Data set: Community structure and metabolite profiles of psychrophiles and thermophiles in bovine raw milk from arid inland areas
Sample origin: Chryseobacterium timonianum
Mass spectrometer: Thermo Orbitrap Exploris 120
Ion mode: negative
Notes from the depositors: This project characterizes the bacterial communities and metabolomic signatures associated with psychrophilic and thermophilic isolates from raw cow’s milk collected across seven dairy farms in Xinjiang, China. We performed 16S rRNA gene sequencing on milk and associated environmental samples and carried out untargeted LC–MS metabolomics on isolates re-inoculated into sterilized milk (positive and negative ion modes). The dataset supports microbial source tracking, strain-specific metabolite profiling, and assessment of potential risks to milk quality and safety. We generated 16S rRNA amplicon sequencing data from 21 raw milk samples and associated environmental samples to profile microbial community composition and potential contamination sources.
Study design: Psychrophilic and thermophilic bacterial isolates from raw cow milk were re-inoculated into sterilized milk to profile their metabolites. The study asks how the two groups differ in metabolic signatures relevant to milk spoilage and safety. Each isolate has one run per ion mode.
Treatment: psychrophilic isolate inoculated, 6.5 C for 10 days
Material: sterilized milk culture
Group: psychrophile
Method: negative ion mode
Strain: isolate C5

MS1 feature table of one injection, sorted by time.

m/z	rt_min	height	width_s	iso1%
459.370	5.69	2.9e4	2	-
183.030	5.69	2.1e4	3	-
242.177	5.69	1.9e4	6	-
309.208	5.70	4.1e4	7	-
653.163	5.70	3.4e4	9	-
498.225	5.70	3.4e4	2	-
301.239	5.70	3.3e4	8	-
427.177	5.70	3.0e4	2	-
854.593	5.70	3.0e4	11	-
611.023	5.70	2.7e4	1	-
136.899	5.70	2.3e4	4	-
112.052	5.70	1.9e4	4	-
334.109	5.70	3.7e4	2	-
649.091	5.70	2.8e4	11	-
588.127	5.70	2.5e4	6	-
257.213	5.70	2.1e4	3	-
213.026	5.70	1.8e4	1	-
805.301	5.71	1.4e5	3	-
293.213	5.71	5.2e4	8	-
499.151	5.71	4.6e4	4	-
503.230	5.71	4.4e4	2	-
868.645	5.71	3.5e4	4	-
639.002	5.71	3.2e4	18	-
791.283	5.71	3.1e4	2	-
613.238	5.71	2.9e4	2	-
138.971	5.71	2.5e4	2	-
457.251	5.71	2.4e4	4	-
371.157	5.71	2.2e4	3	-
161.936	5.71	2.1e4	3	-
171.832	5.71	1.7e5	55	-
806.303	5.71	1.2e5	2	53
651.378	5.71	1.2e5	2	57
685.278	5.71	1.1e5	2	45
465.103	5.71	6.5e4	3	-
455.143	5.71	3.9e4	3	-
234.821	5.71	3.7e4	3	-
674.484	5.71	3.0e4	12	-
848.652	5.71	2.9e4	12	-
648.094	5.71	2.4e4	2	-
393.172	5.72	1.2e5	3	29
405.171	5.72	8.9e4	2	-
787.291	5.72	8.7e4	3	67
673.359	5.72	7.3e4	2	46
657.461	5.72	6.4e4	2	45
410.163	5.72	5.4e4	3	-
218.853	5.72	4.1e4	7	-
865.267	5.72	3.3e4	2	-
621.135	5.72	2.9e4	2	-
475.116	5.72	2.9e4	1	-
216.847	5.72	2.2e4	3	-
383.144	5.72	9.8e4	2	-
299.027	5.72	9.6e4	3	-
394.037	5.72	4.4e4	2	-
320.039	5.72	4.1e4	2	-
423.116	5.72	4.0e4	3	-
527.114	5.72	2.7e4	3	-
239.068	5.72	2.4e4	6	-
745.244	5.72	2.2e4	2	-
481.331	5.72	2.2e4	5	-
158.083	5.72	2.1e4	4	-
635.153	5.72	2.1e4	2	-
741.544	5.72	2.0e4	2	-
619.372	5.73	1.0e5	2	33
316.780	5.73	7.2e4	3	-
641.354	5.73	7.1e4	2	-
465.057	5.73	5.2e4	43	-
735.438	5.73	4.0e4	1	-
399.276	5.73	3.0e4	7	-
385.140	5.73	2.8e4	2	-
582.288	5.73	1.9e4	2	-
653.272	5.73	1.6e5	2	37
295.832	5.73	6.0e4	4	-
291.001	5.73	5.8e4	2	-
581.233	5.73	5.2e4	2	-
467.146	5.73	5.0e4	2	-
759.281	5.73	4.7e4	2	-
817.520	5.73	4.1e4	3	-
609.349	5.73	4.0e4	1	-
483.278	5.73	3.9e4	17	-
550.282	5.73	3.8e4	1	-
378.157	5.73	3.6e4	2	-
729.417	5.73	3.1e4	2	-
292.837	5.73	3.0e4	2	-
173.041	5.73	2.8e4	3	-
296.830	5.73	2.5e4	3	-
277.181	5.73	2.2e4	3	-
713.240	5.74	7.7e4	3	47
361.167	5.74	6.9e4	2	-
351.139	5.74	4.9e4	2	-
433.098	5.74	4.6e4	2	-
703.432	5.74	4.4e4	2	-
827.166	5.74	3.4e4	4	-
377.224	5.74	3.2e4	1	-
632.425	5.74	3.0e4	1	-
197.809	5.74	2.2e4	3	-
241.182	5.74	2.1e4	3	-
455.209	5.74	1.7e5	3	-
587.367	5.74	9.5e4	1	-
833.263	5.74	5.2e4	2	62
124.041	5.74	4.9e4	11	-
531.119	5.74	4.9e4	6	-
635.298	5.74	4.3e4	1	-
200.859	5.74	3.2e4	26	-
114.056	5.74	2.9e4	5	-
519.261	5.74	2.8e4	2	-
507.355	5.75	4.9e4	4	-
325.152	5.75	4.0e4	3	-
835.621	5.75	3.4e4	4	-
485.314	5.75	3.3e4	1	-
138.890	5.75	2.9e4	4	-
799.367	5.75	2.1e5	2	46
497.153	5.75	1.9e5	2	25
487.344	5.75	1.3e5	2	41
462.099	5.75	8.0e4	18	-
521.129	5.75	6.1e4	2	-
202.044	5.75	4.3e4	38	-
349.009	5.75	2.5e4	5	-
257.070	5.75	2.3e4	3	-
525.116	5.76	1.1e5	42	-
877.344	5.76	1.1e5	1	39
859.333	5.76	6.8e4	3	67
600.045	5.76	2.3e4	8	-
327.164	5.76	7.7e4	3	-
288.061	5.76	5.6e4	2	-
533.350	5.76	4.1e4	3	-
313.182	5.76	2.9e4	3	-
307.195	5.76	2.7e4	2	-
423.182	5.77	1.7e5	13	33
437.222	5.77	1.6e5	2	28
185.082	5.77	3.5e4	9	-
564.346	5.77	2.8e4	5	-
350.041	5.77	2.7e4	2	-
144.920	5.77	2.6e4	4	-
112.052	5.77	2.3e4	3	-
360.276	5.77	1.0e5	3	29
823.369	5.77	6.7e4	2	51
503.056	5.77	4.8e4	6	-
323.190	5.77	4.6e4	2	-
772.481	5.77	4.5e4	1	-
488.202	5.77	3.9e4	5	-
806.304	5.77	3.1e4	1	-
690.141	5.77	3.1e4	3	-
146.922	5.77	2.5e4	8	-
521.152	5.77	2.4e4	1	-
409.236	5.78	1.7e5	3	23
668.434	5.78	5.2e4	2	-
796.481	5.78	4.7e4	2	-
345.265	5.78	4.2e4	6	-
237.917	5.78	3.4e4	10	-
154.948	5.78	3.4e4	9	-
523.175	5.78	3.1e4	3	-
550.195	5.78	3.1e4	2	-
709.165	5.78	3.0e4	2	-
519.112	5.78	2.5e4	2	-
181.072	5.78	2.3e4	4	-
533.229	5.78	2.1e4	3	-
700.440	5.78	1.1e5	2	49
697.393	5.78	3.9e4	2	-
526.117	5.79	5.4e4	22	-
452.209	5.79	3.0e4	4	-
503.193	5.79	2.5e4	3	-
300.999	5.79	2.4e4	2	-
334.261	5.79	2.0e4	3	-
592.100	5.79	2.0e5	2	18
132.868	5.79	1.4e5	54	-
565.081	5.79	9.9e4	3	-
675.035	5.79	7.6e4	2	-
142.929	5.79	4.0e4	28	-
146.994	5.79	3.9e4	18	-
891.402	5.79	3.1e4	3	-
567.078	5.79	3.0e4	3	-
779.566	5.79	2.8e4	4	-
125.025	5.79	2.7e4	3	-
300.966	5.79	2.2e4	3	-
379.192	5.79	2.0e4	2	-
785.476	5.79	1.0e5	2	67
647.041	5.79	9.8e4	3	30
855.424	5.79	7.9e4	4	50
541.180	5.79	7.2e4	2	-
490.188	5.79	5.2e4	2	-
555.103	5.79	4.2e4	3	-
309.172	5.79	3.9e4	4	-
161.936	5.79	3.8e4	4	-
397.369	5.79	3.3e4	5	-
303.200	5.79	3.0e4	4	-
731.545	5.79	2.7e4	3	-
515.218	5.79	2.6e4	4	-
256.847	5.79	2.4e4	7	-
455.173	5.79	2.3e4	3	-
816.506	5.80	9.4e4	2	49
585.082	5.80	4.8e4	25	-
463.096	5.80	4.5e4	20	-
493.137	5.80	4.3e4	1	-
299.224	5.80	3.4e4	3	-
127.015	5.80	2.8e4	13	-
517.124	5.80	2.7e4	3	-
433.193	5.80	2.5e4	3	-
740.527	5.80	2.1e4	1	-
483.048	5.80	1.9e4	2	-
457.026	5.80	1.2e5	33	-
145.924	5.80	1.0e5	42	-
118.927	5.80	8.3e4	12	-
843.393	5.80	7.4e4	2	47
171.139	5.80	3.4e4	5	-
714.454	5.80	3.3e4	2	-
688.494	5.80	3.0e4	3	-
122.000	5.80	2.8e4	3	-
142.051	5.80	2.6e4	2	-
377.086	5.80	2.6e4	3	-
533.316	5.80	2.3e4	4	-
115.921	5.81	1.6e5	58	-
289.109	5.81	8.7e4	2	-
889.498	5.81	5.6e4	3	-
475.200	5.81	4.9e4	17	-
457.225	5.81	4.4e4	4	-
114.056	5.81	2.6e4	2	-
311.169	5.81	2.2e4	4	-
199.134	5.81	2.0e4	3	-
303.234	5.81	3.1e4	29	-
581.034	5.82	7.1e4	45	-
539.128	5.82	4.2e4	3	-
349.206	5.82	3.5e4	2	-
629.370	5.82	2.5e4	2	-
665.104	5.82	2.3e4	1	-
333.113	5.82	3.6e4	1	-
891.177	5.82	3.1e4	6	-
256.095	5.82	2.2e4	4	-
242.177	5.82	2.2e4	1	-
843.597	5.82	2.2e4	2	-
113.025	5.83	3.0e4	14	-
860.537	5.83	2.1e5	2	62
381.208	5.83	1.2e5	8	30
393.017	5.83	6.2e4	43	-
307.195	5.83	4.1e4	4	-
473.241	5.83	2.1e4	2	-
491.091	5.83	2.0e4	3	-
473.220	5.84	7.3e4	3	34
509.290	5.84	5.6e4	2	-
341.270	5.84	3.3e4	3	-
947.389	5.84	1.9e5	2	73
965.400	5.84	1.7e5	2	75
547.285	5.84	1.0e5	2	38
653.303	5.84	8.8e4	2	35
118.927	5.84	8.0e4	11	-
451.171	5.84	5.5e4	3	-
905.342	5.84	4.6e4	1	-
350.041	5.84	2.6e4	3	-
280.237	5.84	2.0e4	2	-
531.119	5.84	2.0e4	2	-
341.307	5.85	1.3e5	11	26
489.131	5.85	8.6e4	3	-
211.134	5.85	6.4e4	3	-
509.170	5.85	5.1e4	10	-
413.162	5.85	5.0e4	2	-
617.098	5.85	3.9e4	2	-
427.214	5.85	3.0e4	6	-
173.041	5.85	3.0e4	3	-
484.247	5.85	2.0e4	2	-
347.011	5.85	1.4e5	40	-
449.174	5.85	1.2e5	2	-
482.047	5.85	6.4e4	11	-
513.123	5.85	4.1e4	2	-
541.077	5.85	4.0e4	16	-
849.650	5.85	3.7e4	6	-
533.229	5.85	3.4e4	3	-
615.012	5.85	2.6e4	3	-
517.262	5.85	2.5e4	4	-
654.164	5.85	2.4e4	5	-
907.541	5.85	2.3e4	2	-
257.070	5.85	2.1e4	2	-
539.076	5.86	1.1e5	30	-
602.072	5.86	4.0e4	15	-
183.005	5.86	3.9e4	13	-
562.308	5.86	3.3e4	2	-
429.157	5.86	3.1e4	3	-
247.135	5.86	2.8e4	2	-
419.051	5.86	2.8e4	2	-
399.145	5.86	2.3e4	4	-
273.892	5.86	2.3e4	6	-
453.199	5.86	1.9e5	2	22
544.104	5.86	5.5e4	18	-
375.080	5.86	3.9e4	2	-
751.374	5.86	3.0e4	4	-
299.027	5.87	6.2e4	3	-
656.114	5.87	1.1e5	3	33
739.049	5.87	9.5e4	2	31
456.029	5.87	7.8e4	12	-
629.094	5.87	7.3e4	2	-
309.208	5.87	3.1e4	3	-
129.020	5.87	3.1e4	5	-
583.299	5.87	2.6e4	1	-
239.068	5.87	2.5e4	5	-
196.985	5.87	2.5e4	5	-
711.054	5.88	6.7e4	3	-
353.214	5.88	4.5e4	3	-
487.115	5.88	3.7e4	2	-
674.516	5.88	2.6e4	3	-
504.102	5.88	2.0e4	3	-
700.609	5.88	2.0e4	3	-
375.276	5.88	1.8e4	3	-
521.066	5.88	1.2e5	50	-
681.272	5.88	7.1e4	3	57
367.217	5.88	5.2e4	2	-
370.245	5.88	3.2e4	6	-
200.859	5.88	3.1e4	4	-
554.180	5.88	2.9e4	5	-
789.549	5.88	2.6e4	4	-
112.052	5.88	2.2e4	2	-
323.224	5.89	1.5e5	3	29
389.292	5.89	6.0e4	6	-
578.051	5.89	5.7e4	10	-
283.229	5.89	2.4e4	2	-
179.108	5.89	4.3e4	3	-
383.151	5.89	3.7e4	6	-
199.851	5.89	3.6e4	9	-
433.214	5.89	3.3e4	2	-
647.316	5.89	3.0e4	3	-
582.034	5.89	2.9e4	5	-
407.188	5.90	1.2e5	4	26
650.091	5.90	2.8e4	3	-
194.083	5.90	1.9e5	3	-
819.318	5.90	1.3e5	3	56
345.033	5.90	6.6e4	4	-
540.077	5.90	4.5e4	30	-
242.083	5.90	3.9e4	2	-
701.391	5.90	3.5e4	2	-
295.832	5.90	2.7e4	3	-
863.539	5.90	2.6e4	2	-
527.092	5.90	2.6e4	7	-
309.172	5.90	2.4e4	6	-
127.015	5.90	2.1e4	3	-
617.360	5.91	2.1e5	2	40
802.309	5.91	7.6e4	2	43
679.409	5.91	6.8e4	3	-
312.255	5.91	5.3e4	4	-
479.119	5.91	4.4e4	4	-
435.253	5.91	4.3e4	4	-
316.780	5.91	4.1e4	5	-
749.453	5.91	4.0e4	1	60
218.964	5.91	3.6e4	10	-
767.544	5.91	2.7e4	4	-
657.014	5.91	2.6e4	2	-
399.276	5.91	2.5e4	2	-
801.307	5.91	8.3e4	4	-
565.316	5.91	4.0e4	2	-
565.081	5.91	3.8e4	4	-
955.190	5.91	3.8e4	3	-
522.067	5.91	3.4e4	11	-
642.271	5.91	3.2e4	3	-
537.172	5.91	3.2e4	1	-
656.193	5.91	2.6e4	4	-
211.099	5.91	2.2e4	3	-
419.235	5.92	1.6e5	3	27
661.386	5.92	1.1e5	2	41
397.159	5.92	6.1e4	3	-
482.231	5.92	3.6e4	3	-
348.012	5.92	3.6e4	17	-
223.134	5.92	3.1e4	2	-
647.041	5.92	2.9e4	2	-
527.291	5.92	2.7e4	2	-
527.114	5.92	2.2e4	3	-
197.808	5.92	2.2e4	4	-
297.048	5.92	7.2e4	4	-
452.073	5.92	6.6e4	3	-
633.318	5.92	3.2e4	6	-
843.596	5.92	3.0e4	3	-
397.370	5.92	2.2e4	4	-
425.054	5.93	8.5e4	2	-
272.232	5.93	8.1e4	6	-
399.146	5.93	5.8e4	2	-
940.736	5.93	3.1e4	7	-
971.634	5.93	2.8e4	3	-
653.303	5.93	1.2e5	2	37
705.412	5.93	5.9e4	2	-
427.051	5.93	5.8e4	2	-
876.509	5.93	3.1e4	2	-
773.538	5.93	2.7e4	3	-
112.988	5.93	2.3e4	3	-
749.443	5.93	2.1e4	2	-
553.145	5.94	1.7e5	7	19
599.321	5.94	8.7e4	3	-
389.077	5.94	6.0e4	3	-
325.019	5.94	4.3e4	14	-
821.634	5.94	3.5e4	3	-
775.066	5.94	3.5e4	2	-
386.165	5.94	1.8e5	3	28
803.061	5.94	9.4e4	2	38
341.180	5.94	8.3e4	3	-
322.216	5.94	6.7e4	3	-
612.378	5.94	6.7e4	3	-
570.135	5.94	4.0e4	2	-
693.107	5.94	3.7e4	1	-
470.191	5.94	3.3e4	5	-
557.164	5.94	3.0e4	1	-
233.155	5.94	2.9e4	3	-
544.163	5.95	2.1e5	3	38
259.098	5.95	8.4e4	2	-
720.126	5.95	8.3e4	3	-
539.863	5.95	7.1e4	2	-
173.829	5.95	5.1e4	44	-
